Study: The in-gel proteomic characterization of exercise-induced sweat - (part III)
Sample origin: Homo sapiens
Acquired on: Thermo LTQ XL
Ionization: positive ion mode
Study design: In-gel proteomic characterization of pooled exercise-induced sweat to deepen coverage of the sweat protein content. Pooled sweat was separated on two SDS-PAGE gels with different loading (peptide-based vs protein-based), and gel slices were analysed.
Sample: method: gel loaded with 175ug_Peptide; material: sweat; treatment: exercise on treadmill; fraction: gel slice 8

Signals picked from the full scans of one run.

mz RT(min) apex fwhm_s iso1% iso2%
413.178 23.12 1.1e5 28 15 -
870.392 23.12 9.3e4 28 65 -
1168.996 23.12 9.2e4 28 120 -
576.230 23.12 8.7e4 28 33 -
505.193 23.12 8.5e4 38 - -
834.874 23.12 8.2e4 38 95 -
456.209 23.12 7.6e4 47 16 -
413.167 23.12 7.6e4 28 - -
772.672 23.12 7.6e4 28 - -
527.246 23.12 7.0e4 38 - -
1018.959 23.12 6.7e4 28 103 -
841.417 23.12 6.7e4 38 - -
647.267 23.12 6.5e4 38 - -
905.911 23.12 6.2e4 38 95 -
791.358 23.12 5.9e4 38 25 -
1236.507 23.12 5.6e4 28 - -
1177.479 23.12 5.5e4 28 - -
509.235 23.12 5.3e4 38 23 -
1413.619 23.12 4.7e4 38 - -
704.357 23.12 4.5e4 38 32 -
1165.470 23.12 4.4e4 38 64 -
575.315 23.12 4.3e4 38 - -
438.198 23.12 4.3e4 38 - -
484.204 23.12 3.9e4 28 - -
504.277 23.12 3.9e4 38 - -
385.183 23.12 3.6e4 28 - -
524.192 23.12 3.3e4 28 - -
787.326 23.12 3.2e4 28 - -
1184.461 23.12 3.1e4 28 176 -
376.151 23.12 3.1e4 28 - -
595.229 23.12 3.1e4 28 - -
1269.565 23.12 2.9e4 38 - -
734.299 23.12 2.8e4 38 - -
1179.986 23.12 2.7e4 38 - -
1001.448 23.12 2.6e4 28 63 -
417.246 23.12 2.6e4 38 - -
682.262 23.12 2.5e4 28 - -
359.157 23.12 2.4e4 47 - -
1007.401 23.12 2.4e4 28 - -
499.251 23.12 2.4e4 28 - -
477.198 23.12 2.4e4 28 - -
549.753 23.12 2.3e4 28 - -
484.067 23.12 2.2e4 147 13 -
1187.969 23.12 2.1e4 28 - -
412.183 23.12 2.0e4 38 - -
670.261 23.12 1.7e4 28 - -
1581.711 23.12 1.5e4 38 73 -
459.015 23.12 1.5e4 83 - -
1669.745 23.12 1.5e4 28 - -
484.215 23.12 1.5e4 28 - -
1254.609 23.28 2.7e4 65 - -
805.337 23.28 2.2e4 38 - -
368.157 23.28 2.0e4 38 - -
396.152 23.28 1.7e4 38 - -
443.041 23.60 7.0e5 145 10 -
1153.486 23.60 3.0e4 37 60 -
459.036 23.60 2.0e4 132 - -
1153.988 23.60 2.0e4 28 91 -
421.059 23.75 8.8e4 142 11 14
459.006 23.75 3.9e4 165 - -
508.987 23.75 1.3e4 145 - -
465.023 23.75 1.3e4 123 - -
474.978 23.91 3.1e4 155 13 -
502.970 23.91 1.8e4 172 - -
488.981 24.06 1.9e4 181 - -
487.005 24.06 1.2e4 181 - -
466.999 24.21 2.5e4 172 13 -
383.008 24.21 1.8e4 155 - -
445.017 24.36 2.7e4 163 - -
1110.518 24.51 5.0e4 40 50 11
1025.474 24.51 1.4e4 50 41 -
978.079 24.66 1.6e4 31 - -
874.500 25.02 1.7e4 30 32 -
350.009 25.31 1.3e4 157 - -
842.510 25.46 2.1e6 43 44 10
864.492 25.46 3.2e5 43 35 8
472.288 25.46 1.6e5 43 18 -
672.404 25.46 9.3e4 52 30 -
886.474 25.46 8.2e4 35 29 -
866.468 25.46 6.8e4 43 34 -
571.356 25.46 6.7e4 52 26 -
895.421 25.46 5.4e4 35 58 23
836.431 25.46 5.3e4 34 31 -
385.256 25.46 4.0e4 80 15 -
806.420 25.46 3.3e4 35 29 -
880.456 25.46 2.9e4 26 - -
359.193 25.46 2.6e4 90 - -
828.402 25.46 2.5e4 45 43 -
822.442 25.46 2.2e4 35 35 -
917.404 25.46 1.9e4 26 64 -
832.490 25.46 1.9e4 34 21 -
888.450 25.46 1.4e4 26 - -
908.456 25.46 1.3e4 35 - -
852.403 25.46 1.3e4 35 - -
743.441 25.61 8.1e4 99 37 7
802.431 25.61 3.6e4 54 - -
368.230 25.61 1.6e4 73 - -
1023.475 25.75 4.0e4 54 - -
856.526 25.75 1.5e4 46 - -
513.314 26.21 1.3e6 37 22 1
857.384 26.21 4.8e5 28 - -
857.134 26.21 4.8e5 28 71 -
1128.529 26.21 3.8e5 37 51 15
787.611 26.21 3.7e5 28 55 -
814.405 26.21 3.7e5 37 31 6
999.486 26.21 3.6e5 37 38 9
369.177 26.21 2.8e5 37 12 -
856.883 26.21 2.7e5 28 65 -
733.388 26.21 2.7e5 38 35 6
885.443 26.21 2.5e5 28 32 -
576.230 26.21 2.4e5 37 26 -
1142.175 26.21 2.4e5 28 181 -
787.360 26.21 2.4e5 28 147 -
874.065 26.21 2.2e5 28 158 -
505.193 26.21 1.9e5 37 22 -
647.267 26.21 1.8e5 37 30 -
1256.624 26.21 1.6e5 28 47 16
456.209 26.21 1.6e5 37 15 -
1310.595 26.21 1.5e5 28 131 -
413.178 26.21 1.5e5 37 17 -
413.167 26.21 1.4e5 37 13 -
527.246 26.21 1.3e5 37 21 -
1104.510 26.21 1.1e5 28 122 -
951.103 26.21 9.9e4 28 - -
509.235 26.21 9.8e4 37 - -
805.336 26.21 9.7e4 37 37 -
628.341 26.21 9.7e4 37 24 -
1236.507 26.21 9.5e4 28 - -
926.755 26.21 8.3e4 28 165 -
484.204 26.21 8.0e4 37 16 -
1050.481 26.21 7.8e4 28 - -
950.434 26.21 7.7e4 28 41 -
734.299 26.21 7.4e4 47 28 -
496.287 26.21 7.0e4 56 - -
1049.478 26.21 6.9e4 28 165 -
787.326 26.21 6.7e4 46 36 -
376.151 26.21 6.6e4 28 - -
438.198 26.21 6.6e4 37 - -
974.113 26.21 6.3e4 28 130 -
477.198 26.21 6.1e4 37 25 -
897.744 26.21 6.0e4 28 178 -
1384.683 26.21 5.8e4 55 60 -
1149.503 26.21 5.5e4 28 181 -
757.385 26.21 5.3e4 28 31 -
1613.789 26.21 5.3e4 28 71 27
1160.147 26.21 5.2e4 28 - -
1455.719 26.21 4.9e4 37 74 -
1165.468 26.21 4.7e4 28 46 77
1684.826 26.21 4.7e4 28 105 32
1813.868 26.21 4.6e4 28 92 49
359.156 26.21 4.5e4 37 - -
1526.757 26.21 4.2e4 28 50 -
1168.143 26.21 4.1e4 28 - -
1262.069 26.21 4.0e4 28 100 -
377.146 26.21 3.8e4 47 30 -
816.368 26.21 3.8e4 28 - -
779.326 26.21 3.7e4 28 - -
1160.482 26.21 3.7e4 28 - -
771.335 26.21 3.5e4 47 28 -
385.183 26.21 3.4e4 37 - -
939.417 26.21 3.3e4 28 - -
975.967 26.21 3.3e4 55 99 -
396.151 26.21 3.3e4 55 - -
1110.519 26.21 3.3e4 37 - -
716.289 26.21 3.2e4 64 - -
1364.565 26.21 3.2e4 28 - -
524.192 26.21 3.2e4 28 - -
907.438 26.21 3.2e4 46 70 -
1017.462 26.21 3.1e4 28 - -
499.251 26.21 3.1e4 38 - -
1162.152 26.21 3.0e4 28 - -
548.235 26.21 3.0e4 28 - -
395.150 26.21 3.0e4 28 - -
624.262 26.21 2.9e4 56 - -
842.917 26.21 2.9e4 28 77 -
670.261 26.21 2.9e4 28 - -
807.320 26.21 2.9e4 38 - -
571.236 26.21 2.7e4 64 - -
1007.400 26.21 2.6e4 28 - -
1154.823 26.21 2.6e4 28 235 -
1157.498 26.21 2.6e4 28 - -
1010.453 26.21 2.6e4 28 - -
793.317 26.21 2.6e4 47 36 -
1346.114 26.21 2.6e4 28 33 -
1190.040 26.21 2.6e4 28 99 -
368.157 26.21 2.6e4 64 - -
936.363 26.21 2.6e4 38 - -
1144.180 26.21 2.5e4 28 - -
824.335 26.21 2.5e4 46 - -
385.172 26.21 2.5e4 28 - -
416.262 26.21 2.5e4 56 - -
595.229 26.21 2.4e4 28 - -
412.183 26.21 2.3e4 55 - -
619.272 26.21 2.2e4 55 - -
510.232 26.21 2.2e4 47 - -
484.215 26.21 2.2e4 38 - -
1055.982 26.21 2.1e4 28 - -
481.240 26.21 2.0e4 28 - -
816.117 26.21 2.0e4 64 - -
430.193 26.21 2.0e4 38 - -
